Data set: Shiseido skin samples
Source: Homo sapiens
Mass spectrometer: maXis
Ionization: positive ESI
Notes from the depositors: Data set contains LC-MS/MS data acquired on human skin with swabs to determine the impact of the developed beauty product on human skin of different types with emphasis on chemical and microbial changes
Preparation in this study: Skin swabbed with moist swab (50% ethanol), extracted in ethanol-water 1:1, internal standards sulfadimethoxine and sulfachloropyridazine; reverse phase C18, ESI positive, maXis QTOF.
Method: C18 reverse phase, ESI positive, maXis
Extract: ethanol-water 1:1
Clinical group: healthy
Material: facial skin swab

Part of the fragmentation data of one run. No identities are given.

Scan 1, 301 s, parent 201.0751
[
201.0734;100
184.9653;11
182.9511;9
176.9806;7
]

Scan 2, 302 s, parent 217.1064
[
217.1044;100
210.9473;13
203.0237;9
200.9944;5
182.8923;7
]

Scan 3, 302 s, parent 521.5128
[
519.3133;40
516.5012;32
508.0005;25
507.5011;87
499.0049;35
498.4934;47
451.7672;31
416.8436;27
235.1540;44
227.8579;29
209.1378;32
199.0967;36
191.1269;48
177.1157;50
161.1163;34
147.0986;58
135.0882;28
133.0872;100
117.0904;36
104.0769;25
103.0776;98
89.0599;29
]

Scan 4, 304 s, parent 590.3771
[
588.8328;22
557.3519;12
411.7980;12
359.1976;13
325.2190;13
311.2043;16
300.7278;17
275.1568;13
235.1510;22
221.1402;25
220.1622;13
205.1439;20
191.1313;34
179.0768;13
175.1338;17
161.1202;20
147.1047;54
133.0899;42
117.0924;95
103.0757;100
88.0483;14
87.0799;18
]

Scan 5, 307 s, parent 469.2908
[
469.2921;100
467.7778;12
467.2697;11
466.2875;9
439.0183;13
371.2116;9
366.8899;15
365.3623;11
353.9193;9
353.3743;10
316.8890;9
282.0952;12
205.1574;10
193.0705;9
191.1717;9
177.1216;9
161.0071;9
147.0974;16
131.1085;10
112.9552;11
111.0437;9
103.0952;11
]

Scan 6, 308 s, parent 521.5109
[
516.5048;24
513.0255;31
507.5018;100
498.4935;51
488.3149;25
459.8138;26
457.7653;25
457.2773;24
456.4639;24
454.8272;23
441.8446;35
424.8233;23
395.4866;67
279.2719;21
249.1126;25
238.9508;30
238.1599;28
145.1043;27
133.0837;28
117.0924;33
111.0643;22
109.1000;47
]

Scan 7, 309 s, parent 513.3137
[
513.3123;100
511.3152;8
508.0099;8
507.4970;22
507.3110;10
503.2422;11
498.5776;8
461.3060;8
442.4819;9
423.4065;8
410.8155;8
386.2628;10
369.8643;10
351.8970;8
329.8849;9
260.1544;14
205.1480;9
195.1172;15
178.1107;11
177.1199;12
166.0909;10
133.0811;10
]

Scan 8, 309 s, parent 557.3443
[
557.3422;100
555.2701;25
554.8375;14
553.2944;17
549.0197;17
528.8433;18
509.7869;14
493.4106;23
490.1877;14
454.9655;17
414.7857;31
409.8656;14
384.7481;15
365.7977;14
349.9554;22
332.8789;16
285.1852;15
283.1415;18
275.1253;15
229.9294;19
191.1199;16
172.0540;13
]

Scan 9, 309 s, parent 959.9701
[
959.9611;100
957.9602;9
957.5088;9
913.4733;7
898.7038;7
822.4814;6
798.4261;8
784.4750;7
747.4589;8
722.7047;6
693.8915;8
691.9439;9
607.3046;10
458.1819;6
380.7855;9
357.1329;7
343.1859;9
318.1940;7
252.1521;6
251.1454;7
249.0589;13
195.1332;7
]

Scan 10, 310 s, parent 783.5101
[
783.5128;100
779.5450;9
751.4756;11
675.2261;13
667.7484;8
659.0549;9
622.7272;8
600.7603;9
592.7702;8
571.9468;9
540.7782;11
458.0494;9
448.8051;10
361.7973;9
358.8377;8
351.1267;10
205.1413;12
193.0941;8
192.0812;8
181.0466;8
177.1300;9
134.9535;42
]

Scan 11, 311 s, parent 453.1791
[
438.4071;44
421.3980;57
385.9402;55
330.2019;51
315.0826;52
299.2259;41
287.1746;58
282.8612;85
270.8729;30
270.0068;55
268.0280;51
263.0857;99
248.9357;37
229.0042;25
203.0874;63
195.0302;61
189.0619;59
177.1108;74
169.1391;42
147.1094;47
133.0868;100
121.0599;59
]

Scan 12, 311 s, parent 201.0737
[
201.0706;100
196.0251;19
184.9746;17
159.9695;15
]

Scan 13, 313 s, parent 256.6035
[
254.9111;15
254.1024;100
252.0641;18
245.2573;24
245.0914;51
236.0947;34
221.0291;17
220.0282;16
211.2078;25
211.0173;13
209.0057;17
203.0367;15
179.0248;13
177.1167;15
177.0122;17
169.0561;4
154.9997;15
135.0786;38
91.0548;16
82.9745;22
]

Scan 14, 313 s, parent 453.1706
[
453.1686;100
437.1936;12
433.8689;6
411.9955;6
409.1772;7
396.8494;8
373.8645;6
355.9837;9
343.2071;7
343.1755;11
338.9022;10
337.2193;8
335.1991;7
283.1720;8
265.0897;8
254.1286;8
221.1388;7
207.0573;7
177.1112;13
117.0930;7
103.0756;11
89.0573;8
]

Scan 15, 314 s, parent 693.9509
[
693.9492;100
691.9663;20
691.4615;30
639.3817;21
601.2285;20
546.4665;25
474.2339;21
432.3508;20
343.2033;23
304.2024;21
282.1700;24
266.1848;28
249.1758;24
223.1523;21
185.0968;21
180.1042;23
177.1114;32
175.1266;21
161.1155;33
133.0856;24
117.0913;79
103.0773;21
]

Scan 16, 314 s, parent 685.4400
[
683.4234;24
682.9062;48
681.9224;21
652.9120;24
627.9830;22
626.3748;21
511.2968;22
442.7912;27
421.2426;44
369.0234;24
362.2150;21
315.1707;29
285.1654;23
273.1836;22
267.1715;26
180.1084;21
177.1106;46
161.1176;58
147.1026;99
133.0883;74
117.0916;40
103.0785;100
]

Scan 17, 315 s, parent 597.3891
[
595.3961;47
594.3843;23
579.3112;21
453.3116;26
333.1944;22
311.1914;23
285.1649;41
277.1642;21
273.8586;25
270.9175;23
245.1530;34
241.1463;25
205.1431;37
191.1266;26
161.1156;67
161.0919;21
147.1032;100
133.0882;49
131.1074;64
117.0930;65
103.0748;76
101.0633;26
]

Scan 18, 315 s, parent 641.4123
[
639.4456;23
639.3541;23
638.8748;21
508.3162;18
436.8329;20
420.8344;23
341.2135;18
336.2527;20
279.1786;24
253.1507;20
249.1777;23
206.1438;18
191.1285;55
177.1111;32
175.0937;26
161.1167;57
147.1013;45
133.0841;20
131.1057;21
117.0882;64
103.0761;100
89.0589;30
]

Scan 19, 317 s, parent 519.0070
[
517.3057;39
516.4867;27
515.9770;27
510.0123;27
507.9950;49
507.4955;100
499.9590;40
498.9920;27
498.4947;61
447.9223;32
414.0839;32
411.9445;27
345.1851;31
335.8492;28
302.1162;32
233.0595;32
191.1279;34
161.1190;35
133.0855;28
129.0890;30
117.0936;55
103.0722;40
]

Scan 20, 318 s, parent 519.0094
[
517.3253;68
507.5059;100
498.4997;28
483.1031;20
480.5270;20
424.4777;20
374.2210;21
372.4597;23
320.9250;27
319.9457;21
294.2174;21
218.1046;20
209.0499;21
205.1407;33
177.1106;22
172.1067;24
161.1194;45
147.1015;28
143.0894;23
131.1069;21
117.0898;52
103.0734;72
]

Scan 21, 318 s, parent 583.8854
[
583.8831;100
581.9068;25
581.3972;28
531.5240;26
501.8122;22
475.0209;20
461.2652;39
451.2698;32
438.8109;21
403.1428;25
387.2322;22
341.8493;20
289.1673;23
251.0811;22
217.1316;23
177.1108;37
161.1207;45
158.0949;25
133.0841;24
118.0954;20
117.0893;38
103.0759;75
]

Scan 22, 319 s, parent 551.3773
[
549.3549;19
537.0274;19
513.7336;19
498.4241;21
400.1207;19
379.3994;23
370.8904;19
341.2185;19
301.1650;22
297.1968;36
205.1471;38
192.1297;21
179.1301;20
175.1346;26
165.1098;20
147.1028;42
133.0870;60
131.1075;20
119.0722;20
117.0913;100
103.0755;57
87.0806;19
]

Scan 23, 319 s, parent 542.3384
[
542.3344;100
540.8309;8
540.3464;7
539.3215;10
507.3103;5
432.8696;5
419.8365;5
371.8412;6
370.8850;5
362.7955;4
360.8651;6
323.2598;5
303.8226;5
269.1729;6
265.1700;6
206.9973;5
205.1434;7
161.1192;12
147.1007;7
131.1067;11
117.0901;15
103.0750;23
]

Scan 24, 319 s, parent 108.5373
[
98.5104;100
97.5127;34
89.5106;27
87.0055;15
79.0188;69
]

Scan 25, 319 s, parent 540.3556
[
538.5957;20
520.2300;18
507.4994;28
467.7483;16
405.2607;23
397.7405;16
362.8757;17
321.9349;19
289.1600;16
284.1516;16
256.1001;17
219.1548;17
209.1365;17
205.1440;21
202.1199;23
161.1148;55
147.0984;20
135.1248;18
133.0881;65
117.0904;100
104.0793;15
103.0739;62
]

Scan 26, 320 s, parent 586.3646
[
584.8630;73
584.3510;33
583.3530;35
577.3234;34
565.4543;32
539.9294;39
427.9188;44
378.1475;30
313.1992;30
309.1957;32
209.1332;32
205.1440;38
202.1620;31
187.1116;34
177.1135;46
161.1169;53
148.1083;31
147.1053;72
133.0869;100
118.0951;44
117.0954;45
103.0753;35
]

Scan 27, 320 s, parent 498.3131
[
498.3127;100
496.2957;22
495.8260;30
495.3022;41
495.2546;15
472.2551;13
431.2557;12
429.8414;14
393.3537;14
339.1014;11
327.9086;13
321.3749;11
289.1875;14
266.8423;13
183.0966;12
175.1314;13
173.1162;12
158.0937;11
118.0945;13
103.0757;29
101.0959;14
81.0306;14
]

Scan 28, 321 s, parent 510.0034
[
508.4961;34
507.9911;40
507.5027;68
498.9973;62
498.4946;100
491.9476;21
473.7935;22
453.9512;47
436.3079;21
411.2737;22
356.3932;22
321.9253;21
281.0894;28
277.1416;24
239.0994;27
207.1740;25
203.0654;53
147.1003;42
143.1046;35
133.0875;20
103.0764;26
89.0565;21
]

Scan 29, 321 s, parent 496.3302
[
496.3307;38
469.6585;38
460.3062;47
453.9469;46
431.8805;38
383.3461;37
349.0371;41
335.8568;39
332.8525;43
320.9222;42
217.0966;39
205.1440;52
204.9830;56
194.1230;46
191.1280;72
165.0988;42
161.1168;73
150.0922;46
147.1025;86
139.1181;54
117.0908;64
103.0725;100
]

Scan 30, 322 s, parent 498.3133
[
498.3128;100
495.7974;25
495.2747;9
455.9903;10
433.8187;9
421.0156;8
404.8855;11
384.3654;8
381.8520;9
379.1720;8
372.8389;11
370.8731;8
369.2477;9
332.8943;9
285.1750;9
273.1604;10
271.2359;8
243.1172;8
197.1031;9
193.1441;8
147.1060;8
103.0765;24
]

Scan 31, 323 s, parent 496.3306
[
496.3289;42
489.7242;20
460.2952;23
436.2718;21
420.1787;24
408.8561;22
380.1837;26
378.8513;21
340.3955;22
334.8866;21
323.2014;20
297.2008;19
281.1974;23
243.1312;22
210.1079;19
199.0934;20
191.1279;78
177.1141;42
160.1096;19
158.0919;20
133.0854;100
103.0776;44
]

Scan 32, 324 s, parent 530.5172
[
527.9655;39
507.4958;41
498.4832;43
491.2841;31
484.8385;28
473.2684;29
418.2401;30
408.4687;28
287.2028;26
263.2035;27
245.1478;31
241.9164;36
197.0489;27
177.1101;41
165.0980;27
147.1046;50
139.0470;31
133.0863;41
117.0903;100
103.0751;73
89.0619;30
87.0818;41
]

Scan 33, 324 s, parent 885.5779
[
885.5714;100
884.0439;9
881.6188;10
880.5883;10
851.1122;8
829.9926;9
805.9468;8
728.2382;13
719.8224;14
695.3302;9
678.4251;8
614.8107;12
583.6454;12
566.6925;9
565.2927;14
552.8063;8
539.2499;7
520.3288;7
415.3258;9
349.1446;7
138.0986;13
95.0901;16
]

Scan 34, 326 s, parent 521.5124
[
519.6332;16
519.3321;31
519.3013;16
519.1314;17
518.9604;23
517.0034;18
516.5049;30
507.9984;34
507.4980;100
507.1336;21
501.9994;17
499.0026;26
498.5117;62
493.7916;16
454.9364;17
405.8655;21
367.2445;20
364.1792;19
246.9210;16
191.1310;20
117.0883;16
89.0587;17
]

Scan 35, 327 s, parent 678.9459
[
676.4767;24
676.3619;31
671.1197;32
652.2275;21
536.9860;20
479.2730;24
462.2594;22
398.8655;29
353.8420;32
313.1036;22
283.1726;20
223.1558;32
205.1478;35
195.1246;26
188.0930;20
177.1137;26
147.1050;38
133.0871;28
131.1093;22
127.0753;27
117.0912;64
103.0766;100
]

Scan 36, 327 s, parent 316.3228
[
316.3234;100
309.8959;10
299.8993;20
295.9329;18
290.8994;14
278.9324;33
276.9180;15
269.9190;27
267.2018;14
259.2212;19
237.1916;4
228.0583;12
199.9202;25
167.0448;10
]

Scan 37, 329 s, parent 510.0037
[
507.9950;44
507.4983;100
498.5806;34
498.4933;37
498.4667;38
493.1580;36
492.9468;39
489.3343;43
453.2931;33
416.8472;39
394.7259;34
343.0432;45
342.8224;35
317.9369;33
297.1088;58
263.1576;32
247.9477;44
238.9568;56
200.9579;31
185.0101;38
153.0008;41
87.0388;31
]

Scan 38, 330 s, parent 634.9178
[
633.0513;32
628.9429;26
627.8811;26
622.0254;26
621.0471;40
565.7461;24
493.8546;33
434.8303;27
405.7981;31
381.2485;27
345.1876;29
336.8829;37
326.3489;29
292.8151;30
235.0408;30
211.0972;28
191.1333;30
182.9396;32
161.1159;44
148.1028;27
133.0916;38
103.0765;100
]

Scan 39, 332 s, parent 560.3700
[
507.4674;19
434.8983;18
414.7645;22
408.8221;15
400.1290;16
391.9793;20
339.8792;17
283.1795;19
267.1716;16
258.1410;16
235.1573;17
189.1492;19
177.1156;15
175.1313;23
164.1374;19
147.1012;39
143.1038;18
133.0838;17
131.1098;31
117.0900;100
103.0763;40
90.0621;21
]

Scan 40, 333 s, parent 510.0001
[
508.0025;58
507.5053;68
507.4422;100
501.9340;35
500.4977;30
499.4871;33
498.4930;71
451.5047;50
442.4948;36
433.9397;35
426.9998;44
411.8486;34
411.2946;29
347.1773;39
341.2795;29
326.9136;31
299.9406;32
279.1766;30
175.1460;34
158.0896;39
147.1025;37
117.0927;90
]

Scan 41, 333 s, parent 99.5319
[
97.0289;62
88.0234;100
79.0159;30
]

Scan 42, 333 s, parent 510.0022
[
508.4980;24
507.9953;24
507.5019;100
498.5604;23
498.4935;69
431.2561;25
417.3020;23
391.0117;24
374.2384;23
355.8419;27
348.9033;26
315.8355;23
313.1772;35
293.2415;23
238.1554;27
219.1541;26
177.1108;37
161.1199;24
147.1009;35
133.0895;42
117.0908;38
103.0763;23
]

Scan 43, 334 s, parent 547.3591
[
547.3561;100
526.9973;83
526.5288;61
512.2936;54
509.4795;49
479.2656;50
446.7674;52
385.2405;60
253.9691;71
253.1685;52
228.1519;61
223.1453;57
195.1223;96
194.1203;55
179.1261;76
165.1417;51
133.0919;92
118.0951;91
117.0950;83
103.0735;81
89.0609;69
81.0328;52
]

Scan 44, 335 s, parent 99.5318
[
97.0286;28
97.0049;29
88.0228;29
79.0181;100
]

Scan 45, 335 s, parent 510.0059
[
507.9967;41
507.4994;100
507.3316;27
499.2606;23
498.5091;25
489.4828;25
462.2567;26
356.2100;29
338.8832;25
334.8179;22
317.1212;23
290.8933;24
261.9657;22
214.1139;25
203.1815;22
199.0917;33
161.1181;24
147.1026;32
136.0974;28
117.0928;67
104.0844;23
103.0760;24
]

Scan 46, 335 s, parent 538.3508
[
526.9857;44
517.9227;41
505.8474;48
464.1730;54
451.0584;44
435.7799;48
430.3289;36
411.2340;37
395.4880;42
345.2454;42
322.8159;35
310.3598;67
305.1430;37
297.1744;60
283.1786;37
184.1357;38
178.1163;36
147.1042;54
133.0874;58
117.0921;43
103.0813;50
89.0594;100
]

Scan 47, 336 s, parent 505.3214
[
505.3243;100
503.3358;14
503.2960;16
480.5731;15
417.2603;19
403.2352;14
368.8756;28
352.8918;14
329.8741;14
315.3681;14
314.8524;14
267.1631;25
263.1858;20
195.0897;15
193.7766;20
177.1279;15
173.0969;20
145.1110;16
133.1187;14
133.0846;14
117.0906;45
81.0309;14
]

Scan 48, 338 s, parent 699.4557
[
697.4105;25
696.8983;23
687.6934;39
571.7897;28
529.3129;23
527.8019;36
486.2975;28
433.4533;23
428.8454;27
413.3084;27
368.2222;27
282.1746;26
268.1851;23
220.1471;28
205.1472;32
199.1659;28
176.1310;23
161.1230;46
150.0917;28
147.1007;100
117.0917;83
103.0747;82
]

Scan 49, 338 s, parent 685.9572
[
685.9557;100
676.0619;18
599.0876;16
516.3138;22
496.8359;16
476.2771;15
472.0701;15
454.9861;16
450.7554;18
446.8794;15
375.2271;15
358.2049;16
279.1874;16
265.1667;20
264.1875;15
191.1297;29
175.1338;18
148.1048;15
147.1041;30
133.0832;17
130.0952;22
117.0893;18
]

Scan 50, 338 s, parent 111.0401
[
99.0164;58
97.0402;9
91.0267;71
88.0200;100
79.0163;70
]

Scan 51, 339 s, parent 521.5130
[
519.4835;16
518.2321;15
509.4914;17
508.0052;38
507.5027;82
500.9977;19
498.4865;100
480.4609;16
453.2300;15
452.1331;20
420.3328;17
406.8204;25
394.8637;24
384.8775;17
331.7060;15
329.8824;25
297.2027;21
290.9339;18
262.9178;25
243.1207;23
229.0822;15
176.1392;18
]

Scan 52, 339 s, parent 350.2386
[
348.4258;23
333.3985;16
331.2167;19
326.8702;27
294.8676;20
276.8904;21
263.9561;26
247.1089;31
242.8997;33
233.9329;13
224.1048;19
147.1141;5
141.1373;7
141.0340;4
140.0389;100
135.0407;20
95.0796;18
]

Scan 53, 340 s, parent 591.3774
[
591.3718;100
589.6973;18
589.3621;8
589.0235;12
580.4210;11
575.0825;10
495.8153;8
449.1382;9
439.1308;10
419.8490;10
413.3430;10
359.2167;11
336.1944;9
269.2723;9
246.0950;10
213.1780;9
199.1719;10
175.1036;8
158.1182;9
133.0843;9
117.0910;8
116.0821;11
]

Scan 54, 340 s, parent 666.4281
[
664.4348;74
664.0567;25
663.9366;100
659.2133;28
653.4266;25
650.7496;27
640.7755;32
634.1407;44
631.8222;26
611.2572;28
552.7132;37
485.8408;30
461.2730;26
401.3720;24
314.8598;31
312.3452;30
311.1745;27
309.1961;31
235.1539;35
191.1263;24
133.0863;38
99.0441;27
]

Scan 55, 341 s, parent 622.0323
[
622.0317;100
620.4147;34
543.8431;14
540.0110;13
534.2612;13
527.8257;13
468.3221;14
466.4948;15
438.2502;14
431.2650;13
408.8580;16
366.8220;14
351.6596;17
288.9330;20
266.0860;15
257.1348;13
225.1116;14
191.1296;27
175.1273;13
131.1046;16
117.0943;22
103.0761;23
]

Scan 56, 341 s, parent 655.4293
[
652.8873;20
600.6608;21
549.2374;20
529.7746;24
506.8070;26
477.2802;20
452.7998;20
425.2930;22
339.7321;23
337.8926;23
311.1953;22
302.8710;23
279.6916;27
267.1947;26
209.1287;22
169.0856;23
161.1143;35
147.1000;20
131.1144;23
117.0904;100
103.0759;26
87.0466;27
]

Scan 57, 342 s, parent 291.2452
[
291.2423;100
269.9276;8
249.2288;5
248.8857;5
231.2101;21
226.9411;6
209.1625;10
183.0649;7
175.1493;10
174.8716;8
161.1325;7
161.0619;4
149.1286;14
141.0988;4
137.1297;5
135.1170;9
123.1172;5
121.1011;20
87.0521;6
]

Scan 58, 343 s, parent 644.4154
[
642.8118;33
642.4152;66
641.9171;87
576.9373;28
560.9834;28
520.7729;34
517.8990;33
479.2386;72
477.1526;27
476.8429;41
476.4637;38
446.8509;34
429.8835;30
306.1584;33
243.0672;26
219.1537;36
199.0608;27
173.1183;44
147.1017;100
133.0899;71
131.1100;44
117.0944;33
]

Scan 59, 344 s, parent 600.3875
[
600.3812;100
598.4001;13
597.9014;23
597.3756;16
537.3101;13
501.8605;12
499.8294;9
461.8023;12
447.2483;9
437.2149;10
436.2313;9
430.3093;9
416.9666;9
413.1727;9
396.2750;11
374.1798;9
351.2445;9
216.1188;11
177.1153;9
175.0935;10
117.0909;28
89.0852;9
]

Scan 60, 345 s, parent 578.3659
[
578.3618;100
576.3644;9
575.8835;8
575.3528;15
546.8094;11
540.7762;10
526.9825;8
508.8087;12
462.2435;9
449.4754;8
425.2503;8
371.2213;14
319.9461;8
302.8661;11
287.1825;8
251.9086;10
219.1639;14
194.1204;19
161.1153;18
133.0858;9
117.0931;17
103.0773;14
]

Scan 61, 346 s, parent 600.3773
[
600.3718;100
597.8851;45
574.2846;30
570.4694;23
547.3989;20
530.8094;19
518.8002;18
477.7949;18
422.8352;28
420.3358;21
399.3699;24
392.2283;19
389.3474;20
372.2409;20
363.2065;18
359.2277;19
292.2289;17
285.2482;25
284.9481;24
233.2239;28
192.1350;20
133.0891;18
]

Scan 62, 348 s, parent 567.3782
[
565.8367;55
565.3122;34
565.0364;41
555.4786;35
555.4392;38
545.7885;50
533.7875;42
479.7039;52
466.7251;45
466.4988;35
453.8273;50
405.8537;46
383.3109;60
283.2755;36
227.1286;37
223.1403;43
176.1415;37
175.1355;36
134.0868;39
132.0759;45
117.0911;84
103.0757;100
]

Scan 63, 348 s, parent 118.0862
[
118.0868;100
100.0537;14
]
